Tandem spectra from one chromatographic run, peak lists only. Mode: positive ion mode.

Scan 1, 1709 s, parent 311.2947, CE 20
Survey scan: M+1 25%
91.054 (100)

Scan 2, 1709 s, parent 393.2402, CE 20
149.024 (100)

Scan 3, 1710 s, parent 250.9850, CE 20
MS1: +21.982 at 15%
241.987 (73)
223.976 (100)
196.966 (65)

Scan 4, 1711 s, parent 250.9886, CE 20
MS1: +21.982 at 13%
250.987 (43)
241.985 (58)
223.975 (100)
196.965 (53)

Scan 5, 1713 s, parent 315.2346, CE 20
315.233 (100)
297.275 (60)

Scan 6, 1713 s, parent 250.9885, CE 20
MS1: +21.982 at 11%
250.988 (73)
241.987 (100)
223.976 (71)
196.966 (80)

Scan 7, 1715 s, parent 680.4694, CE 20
664.458 (61)
663.453 (100)

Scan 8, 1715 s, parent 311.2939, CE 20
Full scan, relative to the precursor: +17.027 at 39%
91.054 (100)

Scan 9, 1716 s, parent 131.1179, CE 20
73.065 (100)

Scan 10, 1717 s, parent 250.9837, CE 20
250.987 (64)
241.987 (75)
223.976 (100)
196.965 (65)

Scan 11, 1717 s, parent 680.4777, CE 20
664.455 (43)
663.455 (100)

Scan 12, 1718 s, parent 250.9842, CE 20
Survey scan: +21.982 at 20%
241.988 (100)
223.976 (95)

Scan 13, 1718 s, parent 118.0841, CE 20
72.079 (100)

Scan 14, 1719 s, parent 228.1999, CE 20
109.101 (95)
95.086 (100)
83.085 (45)
81.070 (59)
69.069 (37)
67.053 (54)

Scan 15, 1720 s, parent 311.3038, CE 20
91.055 (100)
69.070 (68)

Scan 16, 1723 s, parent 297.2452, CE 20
95.085 (100)

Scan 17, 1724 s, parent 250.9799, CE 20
241.987 (100)
223.975 (94)
196.965 (78)

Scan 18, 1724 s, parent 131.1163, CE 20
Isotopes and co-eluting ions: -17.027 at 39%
73.065 (100)

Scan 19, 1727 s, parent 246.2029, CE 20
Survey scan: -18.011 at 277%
246.206 (100)

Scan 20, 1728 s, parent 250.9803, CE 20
241.986 (100)
223.976 (100)
196.968 (56)

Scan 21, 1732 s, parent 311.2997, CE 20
295.169 (93)
91.055 (100)

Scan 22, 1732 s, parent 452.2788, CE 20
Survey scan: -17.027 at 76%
417.239 (63)
339.291 (43)
337.274 (100)
155.011 (72)

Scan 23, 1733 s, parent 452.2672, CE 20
419.256 (68)
417.241 (96)
339.288 (85)
337.274 (96)
263.235 (80)
155.011 (100)

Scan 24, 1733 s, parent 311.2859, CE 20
297.278 (41)
91.054 (100)

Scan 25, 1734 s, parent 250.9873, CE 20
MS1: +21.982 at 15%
250.987 (55)
241.987 (100)
223.975 (94)
196.967 (51)

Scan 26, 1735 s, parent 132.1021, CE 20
73.064 (100)

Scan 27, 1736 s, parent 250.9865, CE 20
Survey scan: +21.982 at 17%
250.989 (50)
241.987 (89)
223.976 (100)
196.967 (46)

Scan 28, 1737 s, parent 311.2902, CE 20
297.278 (68)
279.233 (69)
250.987 (66)
91.053 (100)

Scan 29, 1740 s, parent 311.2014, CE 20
311.199 (82)
91.054 (100)

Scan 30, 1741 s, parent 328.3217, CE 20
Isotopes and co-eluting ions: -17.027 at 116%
311.297 (100)
91.055 (88)

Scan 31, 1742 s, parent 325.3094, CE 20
311.293 (100)

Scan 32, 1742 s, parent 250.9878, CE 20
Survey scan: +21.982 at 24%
241.989 (93)
223.977 (100)
196.966 (51)

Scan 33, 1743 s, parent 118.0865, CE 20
72.081 (100)

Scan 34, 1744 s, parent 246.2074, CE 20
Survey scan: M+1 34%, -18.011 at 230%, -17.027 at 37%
246.206 (100)

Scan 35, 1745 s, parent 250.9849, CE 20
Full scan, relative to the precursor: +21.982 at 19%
250.987 (39)
241.986 (92)
223.976 (100)
196.967 (50)

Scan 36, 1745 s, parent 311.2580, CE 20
297.279 (67)
149.021 (57)
91.055 (100)

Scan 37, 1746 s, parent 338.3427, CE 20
338.341 (100)

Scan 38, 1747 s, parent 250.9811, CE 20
241.986 (86)
223.978 (100)
196.965 (66)

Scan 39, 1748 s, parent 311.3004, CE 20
297.274 (67)
91.054 (100)

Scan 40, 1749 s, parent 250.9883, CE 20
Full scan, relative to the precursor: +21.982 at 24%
250.989 (46)
241.986 (100)
223.976 (79)
196.965 (42)

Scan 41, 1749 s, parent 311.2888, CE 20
91.054 (100)

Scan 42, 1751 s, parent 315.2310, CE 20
315.230 (59)
297.276 (79)
95.085 (59)
91.054 (100)

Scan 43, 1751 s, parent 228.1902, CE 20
109.102 (35)
95.085 (100)
83.086 (38)
81.070 (51)
67.054 (36)

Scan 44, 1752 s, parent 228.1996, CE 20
109.101 (71)
95.086 (100)
83.086 (45)
81.069 (67)
67.054 (47)

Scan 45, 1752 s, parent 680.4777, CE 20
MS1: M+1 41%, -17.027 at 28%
664.457 (47)
663.452 (100)

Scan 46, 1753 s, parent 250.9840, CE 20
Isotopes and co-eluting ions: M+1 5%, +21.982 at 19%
241.987 (69)
223.976 (100)
196.965 (72)

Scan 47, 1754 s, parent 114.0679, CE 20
114.067 (100)

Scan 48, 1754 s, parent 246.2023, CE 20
246.206 (100)

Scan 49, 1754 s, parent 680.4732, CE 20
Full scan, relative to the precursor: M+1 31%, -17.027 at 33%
664.458 (50)
663.454 (100)

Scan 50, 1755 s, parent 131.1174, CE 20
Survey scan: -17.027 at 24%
73.065 (100)

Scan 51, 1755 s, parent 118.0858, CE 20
72.081 (100)

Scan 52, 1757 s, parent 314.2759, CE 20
297.280 (68)
279.232 (37)
95.086 (45)
91.054 (100)
71.085 (42)

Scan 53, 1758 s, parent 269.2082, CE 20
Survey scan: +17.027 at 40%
251.983 (28)
250.987 (100)
241.987 (58)
223.977 (75)

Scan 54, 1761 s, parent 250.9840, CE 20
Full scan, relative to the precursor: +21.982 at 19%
250.987 (67)
241.986 (100)
223.976 (72)
196.966 (47)

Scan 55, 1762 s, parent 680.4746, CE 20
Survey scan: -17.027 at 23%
664.455 (46)
663.453 (100)
607.388 (25)

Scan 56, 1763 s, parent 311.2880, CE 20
297.279 (35)
149.024 (34)
91.054 (100)

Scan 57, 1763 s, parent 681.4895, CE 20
665.459 (20)
664.458 (49)
663.453 (100)
607.389 (24)

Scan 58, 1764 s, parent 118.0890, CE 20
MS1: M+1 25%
72.081 (100)

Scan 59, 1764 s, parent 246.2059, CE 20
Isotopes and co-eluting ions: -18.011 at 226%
246.206 (100)
88.075 (75)

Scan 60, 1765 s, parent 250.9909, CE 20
241.987 (81)
223.976 (100)
196.966 (55)

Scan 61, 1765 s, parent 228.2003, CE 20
175.148 (33)
109.101 (42)
95.086 (100)
83.085 (40)
81.069 (35)

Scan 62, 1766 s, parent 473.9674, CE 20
473.961 (100)
287.236 (100)

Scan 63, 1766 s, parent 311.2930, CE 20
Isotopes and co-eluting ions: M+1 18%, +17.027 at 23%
149.024 (54)
91.054 (100)

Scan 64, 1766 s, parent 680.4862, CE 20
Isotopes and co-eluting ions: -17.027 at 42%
664.454 (51)
663.452 (100)

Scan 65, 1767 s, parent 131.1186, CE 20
86.096 (57)
73.065 (100)

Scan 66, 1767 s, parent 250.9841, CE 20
250.987 (43)
241.988 (60)
223.976 (100)
196.965 (48)

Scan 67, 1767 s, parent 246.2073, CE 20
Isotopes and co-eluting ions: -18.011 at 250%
246.208 (100)

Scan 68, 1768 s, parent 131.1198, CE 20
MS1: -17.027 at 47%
73.065 (100)

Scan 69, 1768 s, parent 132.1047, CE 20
86.097 (45)
73.065 (100)

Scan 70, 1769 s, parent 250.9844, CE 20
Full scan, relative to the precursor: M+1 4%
250.986 (41)
241.988 (100)
223.978 (63)
196.965 (52)

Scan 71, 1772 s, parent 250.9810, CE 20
241.987 (64)
223.976 (100)
196.965 (80)

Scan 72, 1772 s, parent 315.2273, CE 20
315.231 (76)
297.279 (57)
91.054 (100)

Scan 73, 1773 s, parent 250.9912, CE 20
250.988 (72)
241.987 (87)
223.976 (100)
196.966 (45)

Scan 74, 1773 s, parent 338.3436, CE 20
338.342 (100)

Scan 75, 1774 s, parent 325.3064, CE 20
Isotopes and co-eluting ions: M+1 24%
311.292 (100)

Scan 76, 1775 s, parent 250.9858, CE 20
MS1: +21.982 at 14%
250.987 (53)
241.986 (99)
223.977 (100)
196.965 (68)

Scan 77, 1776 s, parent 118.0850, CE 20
72.081 (100)

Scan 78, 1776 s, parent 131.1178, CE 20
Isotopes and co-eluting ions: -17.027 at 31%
86.097 (31)
73.065 (100)

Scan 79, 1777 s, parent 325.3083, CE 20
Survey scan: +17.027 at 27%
311.296 (100)

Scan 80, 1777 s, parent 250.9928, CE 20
241.988 (100)
223.978 (97)
196.966 (56)

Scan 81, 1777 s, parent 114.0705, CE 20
70.066 (100)

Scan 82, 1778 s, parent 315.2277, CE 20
315.231 (76)
297.276 (100)
91.054 (100)

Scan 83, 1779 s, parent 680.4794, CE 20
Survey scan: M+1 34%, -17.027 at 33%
665.461 (17)
664.456 (54)
663.453 (100)
607.392 (20)

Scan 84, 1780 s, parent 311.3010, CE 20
297.278 (39)
149.025 (34)
91.055 (100)

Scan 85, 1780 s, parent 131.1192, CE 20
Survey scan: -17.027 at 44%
86.096 (50)
73.065 (100)

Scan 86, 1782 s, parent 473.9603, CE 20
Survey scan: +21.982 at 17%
473.958 (100)

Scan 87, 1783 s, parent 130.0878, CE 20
86.096 (64)
73.065 (100)

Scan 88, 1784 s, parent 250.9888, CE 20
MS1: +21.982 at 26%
250.987 (53)
241.985 (89)
223.977 (100)
196.966 (53)

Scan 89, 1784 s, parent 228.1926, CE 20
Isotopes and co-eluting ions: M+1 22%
109.102 (63)
95.085 (100)
83.086 (37)
67.054 (50)

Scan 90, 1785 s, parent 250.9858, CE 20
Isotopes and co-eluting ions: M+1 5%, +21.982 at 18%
250.987 (50)
241.989 (82)
223.976 (100)
196.967 (55)

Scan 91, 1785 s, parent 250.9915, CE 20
241.987 (81)
223.977 (100)
196.966 (68)

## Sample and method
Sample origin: Homo sapiens
Mass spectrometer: Bruker Impact II QqTOF
Method: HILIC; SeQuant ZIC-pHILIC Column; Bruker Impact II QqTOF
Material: serum
Clinical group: compensated NAFLD-related cirrhosis
This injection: chromatography: HILIC; SeQuant ZIC-pHILIC Column
Project: Cirrhosis-related metabolomics study
Repository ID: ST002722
